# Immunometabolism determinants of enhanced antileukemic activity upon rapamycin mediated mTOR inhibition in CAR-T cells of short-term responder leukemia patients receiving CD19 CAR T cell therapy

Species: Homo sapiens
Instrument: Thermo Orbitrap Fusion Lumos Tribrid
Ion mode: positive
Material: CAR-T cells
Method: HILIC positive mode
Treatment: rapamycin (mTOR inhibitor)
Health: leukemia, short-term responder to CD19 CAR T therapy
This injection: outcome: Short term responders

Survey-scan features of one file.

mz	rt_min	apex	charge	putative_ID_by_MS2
753.5619	5.34	1.9e6	-
751.5463	5.34	1.6e6	-
814.6300	5.35	1.5e6	1	PC 38:2, C46H88NO8P [M+H]+
114.0662	5.37	1.5e7	-
122.0964	5.37	4.4e6	-	C8H12N+
86.0600	5.37	2.0e6	-	C4H8NO+
74.0964	5.38	1.3e7	-
748.5272	5.38	2.2e6	1
750.5425	5.39	3.4e6	-	C43H77NO7P+
103.1310	5.40	3.4e6	1
114.0661	5.41	1.6e7	1
786.5999	5.44	1.3e7	1	PC 36:2, C44H84NO8P [M+H]+
130.1590	5.44	1.7e6	-
122.0964	5.45	4.5e6	-	C8H12N+
121.9661	5.48	1.5e6	-
784.5839	5.50	4.6e6	1
125.1073	5.50	3.1e6	-	C7H13N2+
83.0603	5.50	2.2e6	-
124.0869	5.50	2.1e6	-
130.1590	5.50	2.0e6	-
724.5275	5.51	6.5e6	1	C41H74NO7P [M+H]+
788.6148	5.52	1.1e7	1	PC 36:1, C44H86NO8P [M+H]+
122.0964	5.54	4.7e6	-	C8H12N+
102.1278	5.55	3.2e7	-	C6H16N+
74.0964	5.56	1.4e7	-
746.6058	5.57	3.5e6	-
718.5744	5.57	1.7e6	-	PC O-32:1, C40H80NO7P [M+H]+
774.5997	5.57	1.8e6	1
124.0869	5.59	2.0e6	-
125.1073	5.60	2.7e6	-	C7H13N2+
86.0600	5.62	2.3e6	-	C4H8NO+
747.6093	5.64	1.6e6	-
125.1073	5.65	2.8e6	-	C7H13N2+
137.0458	5.66	4.1e7	1
122.0964	5.66	4.6e6	-	C8H12N+
760.5847	5.67	3.3e7	1	PC 34:1, C42H82NO8P [M+H]+
758.5690	5.67	4.1e6	1	PC 34:2, C42H80NO8P [M+H]+
124.0869	5.70	2.0e6	-	C6H10N3+
121.9661	5.70	1.5e6	-
122.0964	5.71	4.6e6	-	C8H12N+
74.0965	5.74	1.4e7	-
86.0600	5.75	2.6e6	-	C4H8NO+
125.1073	5.77	3.0e6	-	C7H13N2+
122.0964	5.78	4.4e6	-	C8H12N+
86.0600	5.78	2.6e6	-	C4H8NO+
74.0964	5.79	1.4e7	-
74.0964	5.83	1.5e7	-
732.5537	5.84	5.6e6	1
768.5532	5.85	6.1e6	1
720.5900	5.85	2.4e6	1	PC O-32:0, C40H82NO7P [M+H]+
125.1073	5.87	3.2e6	-	C7H13N2+
83.0603	5.87	2.1e6	-
130.1590	5.88	1.9e6	-
734.5691	5.94	1.5e7	1
102.1277	5.95	1.3e7	-
74.0964	5.97	1.4e7	-
702.5429	5.97	1.5e6	1	C39H77NO7P+
125.1073	5.98	2.7e6	-	C7H13N2+
83.0603	6.01	2.1e6	-
86.0600	6.04	3.3e6	1	C4H8NO+
720.5536	6.04	2.0e6	1	PC 31:0, C39H78NO8P [M+H]+
74.0964	6.05	1.5e7	-
145.9855	6.06	2.0e6	-
122.0964	6.11	4.2e6	-	C8H12N+
125.1073	6.12	3.0e6	-	C7H13N2+
707.5414	6.13	1.9e6	1
74.0964	6.14	1.5e7	1
770.5666	6.14	1.7e6	1	PE 38:3, C43H80NO8P [M+H]+
124.0869	6.15	2.2e6	-
706.5380	6.17	4.5e6	-	PC 30:0, C38H76NO8P [M+H]+
103.1310	6.19	1.6e6	-
83.0603	6.21	2.1e6	-
125.1073	6.23	3.0e6	-	C7H13N2+
74.0964	6.24	1.4e7	-
83.0603	6.25	2.0e6	-
74.0964	6.28	1.5e7	1
124.0869	6.30	2.0e6	-
83.0603	6.30	1.9e6	-
122.0964	6.32	4.2e6	-	C8H12N+
83.0603	6.35	2.0e6	-
746.5686	6.39	5.3e6	1
744.5533	6.39	3.1e6	1
124.0869	6.39	2.1e6	-
130.1590	6.39	1.8e6	-
74.0964	6.41	1.6e7	-
83.0603	6.49	2.1e6	-
102.1277	6.50	4.2e7	1	C6H16N+
74.0964	6.50	1.7e7	-
125.1073	6.50	3.0e6	-	C7H13N2+
124.0869	6.50	2.1e6	-
103.1310	6.52	2.9e6	-
102.1277	6.54	4.3e7	1	C6H16N+
74.0964	6.57	1.7e7	-
83.0603	6.58	1.9e6	-
125.1073	6.59	2.8e6	-	C7H13N2+
124.0869	6.60	2.0e6	-
718.5376	6.63	2.1e6	-	C39H77NO8P+
103.1313	6.65	2.8e6	-
74.0965	6.67	1.7e7	-
124.0869	6.70	2.2e6	-
130.1590	6.71	2.0e6	-
86.0600	6.72	2.0e6	-	C4H8NO+
122.0964	6.75	3.7e6	-	C8H12N+
83.0603	6.76	1.8e6	-
74.0964	6.77	2.0e7	1
103.1310	6.78	2.9e6	1
120.0808	6.79	2.0e6	-
125.1073	6.82	3.0e6	-	C7H13N2+
102.1277	6.83	4.6e7	-	C6H16N+
74.0964	6.83	2.0e7	-
160.0604	6.83	3.0e6	-	C6H10NO4+
124.0869	6.83	2.2e6	-
118.1226	6.85	1.6e6	-	C6H16NO+
103.1312	6.92	2.7e6	-
103.1310	6.93	3.0e6	-
159.0764	6.94	2.2e6	1
102.1278	6.95	4.2e7	1	C6H16N+
125.1073	6.95	2.6e6	-	C7H13N2+
120.0808	6.96	2.8e6	-
74.0964	6.97	1.7e7	-
83.0603	7.00	2.2e6	-
158.1539	7.01	2.5e6	1	C9H20NO+
74.0964	7.03	1.3e7	-
87.0553	7.03	3.9e6	1	C3H7N2O+
105.0658	7.03	3.8e6	1	C3H9N2O2+
88.0505	7.04	2.5e6	-
703.5744	7.06	2.8e6	-
74.0964	7.09	1.1e7	-
103.1310	7.13	1.9e6	-
74.0965	7.17	6.7e6	-
122.0964	7.17	1.9e6	-	C8H12N+
74.0964	7.19	6.4e6	-
83.0603	7.24	1.9e6	-
103.1310	7.26	1.7e6	-
83.0603	7.35	1.8e6	-
118.1226	7.38	9.7e6	1	C6H16NO+
102.1278	7.41	1.8e7	1	C6H16N+
199.0012	7.41	5.1e6	1
181.0286	7.42	2.0e6	-
186.2217	7.44	2.3e6	-	C12H28N+
140.0019	7.44	1.8e6	-
130.1590	7.46	1.8e6	-
83.0603	7.48	1.7e6	-
233.0545	7.56	2.8e6	-
130.1590	7.58	2.0e6	-
83.0604	7.60	1.8e6	-
130.1590	7.61	1.9e6	-
83.0604	7.71	1.8e6	-
130.1590	7.74	1.9e6	-
144.9822	7.83	3.9e6	-
83.0604	7.84	1.7e6	-
74.0964	7.93	6.3e6	-
813.6836	7.97	4.5e6	1	SM 42:2;O2, C47H93N2O6P [M+H]+
705.5898	7.99	3.6e6	1	SM 34:0;O2, C39H81N2O6P [M+H]+
83.0603	8.02	1.6e6	-
703.5745	8.07	3.3e7	1
83.0604	8.07	1.6e6	-
701.5590	8.07	1.5e6	1	SM 34:2;O2, C39H77N2O6P [M+H]+
74.0964	8.12	5.9e6	-
74.0964	8.20	6.5e6	-
181.0335	8.25	2.1e6	-
524.3707	8.28	3.0e6	1	LPC 18:0, C26H54NO7P [M+H]+
74.0964	8.33	6.8e6	-
496.3396	8.34	2.5e6	1	LPC 16:0, C24H50NO7P [M+H]+
83.0604	8.37	1.6e6	-
179.0353	8.41	4.6e6	-
74.0964	8.48	6.4e6	-
104.1070	8.49	1.3e8	1
105.1101	8.49	7.0e6	1
627.5347	8.50	6.3e6	1	C41H71O4+
104.1105	8.51	2.2e6	1
104.1096	8.51	1.9e6	1
137.0458	8.54	6.2e6	1
790.5587	8.54	2.2e6	1
269.0882	8.54	1.7e6	1
74.0964	8.56	8.2e6	1
102.1277	8.72	2.4e6	1	C6H16N+
102.1278	8.74	2.3e6	-
711.0696	8.74	2.1e6	1
713.0665	8.75	2.4e6	1
144.9822	8.80	3.0e7	1
74.0964	8.83	6.6e6	-
118.1226	8.99	1.9e7	1	C6H16NO+
86.0964	8.99	2.8e6	1	C5H12N+
146.9803	9.08	6.1e6	-
86.0964	9.11	1.6e6	-
118.1226	9.21	1.0e7	-	C6H16NO+
118.0863	9.21	1.5e6	-
118.1227	9.36	1.1e7	1	C6H16NO+
86.0964	9.36	1.6e6	-	C5H12N+
179.0353	9.39	2.3e6	-
144.9822	9.41	8.6e6	-
146.9803	9.41	3.8e6	-
146.9803	9.44	3.8e6	-
118.0863	9.53	1.9e6	-
181.0285	9.54	2.1e6	-
140.0019	9.54	2.0e6	-
199.0012	9.55	1.8e6	1
167.0897	9.63	1.6e8	1
104.0576	9.63	9.2e6	1
166.0866	9.63	3.7e6	-
146.9804	9.63	3.2e6	-
118.0652	9.63	1.8e6	-
121.0841	9.64	7.2e7	1
189.0716	9.64	1.6e6	1
144.9822	9.65	7.6e6	-
122.0874	9.65	5.7e6	1
119.0686	9.65	2.3e6	1
120.0809	9.66	1.7e6	-
371.1186	9.67	1.9e6	-
132.1019	9.73	5.3e6	1
146.9804	9.73	3.3e6	-
86.0964	9.73	2.0e6	1	C5H12N+
118.0863	9.74	3.6e7	1
176.1394	9.74	2.5e6	1
146.9803	9.79	3.5e6	-
218.1388	9.79	3.5e6	1
269.0803	9.80	1.8e6	1	C8H17N2O6S+
106.0863	9.81	2.3e6	1	Diethanolamine, C4H11NO2 [M+H]+
74.0964	9.81	1.8e6	-
265.1118	9.85	4.7e6	1	C12H17N4OS+
218.9433	9.87	2.7e6	1
112.8957	9.89	2.6e6	-
434.8676	9.89	1.9e6	-
308.8500	9.89	1.7e6	-
234.9174	9.90	2.1e8	1
136.9402	9.90	1.9e8	1
332.8944	9.90	1.8e8	1
430.8712	9.90	3.6e7	1
528.8480	9.90	2.8e7	1
626.8250	9.90	1.2e7	1
318.8787	9.90	6.0e6	1
336.8903	9.90	5.3e6	1
724.8017	9.90	3.1e6	1
238.9133	9.90	3.1e6	1
220.9017	9.90	2.4e6	-
532.8447	9.90	2.0e6	1
208.0137	9.92	1.6e6	-
414.8974	9.92	1.6e6	-
316.9204	9.93	3.4e6	1
176.8754	9.95	2.3e6	-
118.0863	10.00	2.9e6	1
118.1226	10.00	2.3e6	-	C6H16NO+
146.9804	10.02	2.9e6	-
144.9822	10.03	6.5e6	-
146.9803	10.13	2.9e6	-
144.9822	10.14	6.6e6	-
106.0863	10.14	3.3e6	1	Diethanolamine, C4H11NO2 [M+H]+
140.0019	10.14	1.7e6	-
146.9803	10.21	2.8e6	-
144.9822	10.22	6.2e6	-
253.0853	10.25	5.4e6	1	C8H17N2O5S+
74.0964	10.26	1.9e6	-
144.9822	10.29	6.1e6	-
118.1226	10.30	1.8e6	-	C6H16NO+
235.0748	10.31	6.5e6	1	C8H15N2O4S+
181.0285	10.31	2.3e6	-
74.0964	10.31	1.9e6	-
204.1230	10.34	1.4e7	1	Acetylcarnitine, C9H17NO4 [M+H]+
199.0012	10.34	2.1e6	-
140.0019	10.37	2.2e6	-
74.0964	10.37	1.9e6	1
276.1012	10.39	1.8e6	1
131.1179	10.40	6.3e6	1	1-Piperazineethanol, C6H14N2O [M+H]+
126.1365	10.41	2.0e7	1
80.1310	10.41	1.1e7	1
399.2145	10.41	5.5e6	-
317.2116	10.41	3.6e6	-
481.2174	10.41	3.3e6	-
170.1004	10.42	6.8e7	1
334.1066	10.42	6.6e7	1
416.1097	10.42	2.2e7	1
498.1126	10.42	2.1e7	1
252.1035	10.42	1.8e7	1
284.9724	10.42	2.6e6	-
563.2203	10.42	2.6e6	-
366.9752	10.42	1.6e6	-
580.1154	10.44	1.4e7	1
662.1185	10.44	5.5e6	1
744.1212	10.44	3.4e6	-
186.9840	10.44	2.2e6	-
638.9988	10.44	1.9e6	-
826.1237	10.44	1.8e6	-
104.9879	10.45	2.2e6	-
244.9540	10.45	1.8e6	-
418.9891	10.47	4.9e6	-
186.9857	10.47	4.0e6	-
500.9919	10.47	3.9e6	-
802.0176	10.47	3.0e6	-
679.5147	10.47	2.1e6	-
172.9798	10.47	1.9e6	-
254.9829	10.48	1.4e7	1
638.0123	10.48	6.3e6	-
187.0035	10.48	3.1e6	-
884.0205	10.48	2.3e6	-
763.0215	10.48	2.0e6	-
104.9923	10.49	3.4e8	1
582.9949	10.49	2.8e6	-
268.9986	10.50	1.4e9	1
597.0107	10.50	1.3e8	1
720.0147	10.50	5.0e6	-
802.5201	10.50	2.2e6	-
186.9954	10.51	6.4e8	1
433.0045	10.51	4.6e8	1
351.0015	10.51	4.6e8	1
515.0075	10.51	2.9e8	1
679.0134	10.51	5.9e7	1
761.0161	10.51	3.5e7	1
843.0188	10.51	1.9e7	1
336.9860	10.51	4.8e6	-
720.5162	10.52	2.0e6	-
761.5173	10.52	1.8e6	-
597.5124	10.52	1.7e6	-
638.5142	10.53	2.6e6	-
333.9920	10.57	1.5e7	1
415.9951	10.57	8.4e6	1
497.9980	10.57	6.7e6	1
580.0008	10.57	4.9e6	1
638.9986	10.57	2.1e6	-
662.0039	10.57	1.8e6	-
126.0219	10.58	2.4e7	1
169.9858	10.58	2.0e7	1
251.9890	10.58	1.1e7	1
148.0039	10.58	7.8e6	-
316.9825	10.59	1.6e6	-
556.9953	10.61	2.8e6	-
284.9724	10.62	1.8e6	-
297.9888	10.63	1.6e6	-
353.0107	10.68	4.5e6	1
435.0129	10.68	2.6e6	-
271.0078	10.69	7.6e6	1
189.0048	10.70	1.4e7	1
355.0204	10.70	7.8e6	1
174.0138	10.70	3.6e6	1
167.0229	10.71	2.9e7	1
333.0386	10.71	1.2e7	1
311.0567	10.71	9.4e6	1
144.9822	10.71	3.1e6	-
499.0539	10.71	2.9e6	1
521.0357	10.71	2.5e6	1
318.0475	10.71	2.0e6	1
118.1226	10.75	1.6e6	-	C6H16NO+
351.0015	10.79	8.6e6	1
433.0045	10.80	4.7e6	1
515.0073	10.80	1.8e6	1
179.0354	10.82	1.8e6	1
144.9822	10.83	3.2e6	-
167.0229	10.85	7.2e6	-
333.0386	10.85	2.0e6	1	C11H13N2O8S+
363.0648	10.86	4.0e6	1
341.0828	10.86	3.7e6	1
385.0466	10.86	2.4e6	1
301.0344	10.86	1.8e6	1
197.0493	10.87	3.8e7	-
349.1272	10.87	1.1e7	-
219.0313	10.87	9.1e6	-
371.1090	10.87	9.0e6	-
393.0912	10.87	4.5e6	-
196.0460	10.87	1.8e6	-
415.0732	10.88	2.5e6	-
457.1299	10.90	2.0e6	-
543.1505	10.91	2.0e6	-
283.0699	10.92	1.5e7	1
521.1683	10.93	3.8e6	-
261.0880	10.95	2.4e8	1	C8H18N2O4S [M+Na]+
499.1865	10.95	7.3e7	1	C16H36N4NaO8S2+
297.1593	10.95	5.4e7	-
277.0619	10.95	5.2e6	1
239.1064	10.96	8.5e8	1
477.2045	10.96	7.6e7	1	C16H37N4O8S2+
237.0910	10.96	4.0e6	1
131.1178	10.96	2.8e6	-
299.1550	10.96	2.2e6	-
737.2850	10.97	1.4e7	1
715.3030	10.97	2.4e6	1
298.1626	10.98	5.1e6	1
213.0904	10.98	2.7e6	-
365.0728	11.03	1.8e6	1
186.9954	11.05	9.3e6	1
252.1013	11.05	1.6e6	-
104.9923	11.06	1.2e7	1
268.9985	11.06	6.7e6	1
144.9822	11.06	3.0e6	-
118.1226	11.09	1.6e6	-	C6H16NO+
144.9822	11.15	3.2e6	-
179.0353	11.18	1.6e6	-
144.9822	11.22	3.1e6	-
162.1125	11.28	5.5e6	1	C7H16NO3+
144.9822	11.30	3.1e6	-
87.0917	11.31	1.8e6	1	C4H11N2+
132.0768	11.34	7.4e6	1	Creatine, C4H9N3O2 [M+H]+
242.1153	11.36	2.5e6	1	C8H21NO5P+
195.0798	11.45	5.7e6	1
217.0618	11.45	3.3e6	1
239.0438	11.45	1.8e6	1
144.9822	11.46	3.1e6	-
144.9822	11.58	3.3e6	-
347.0941	11.62	3.1e6	1	C10H23N2O7S2+
369.0759	11.62	1.6e6	1
144.9822	11.66	3.0e6	-
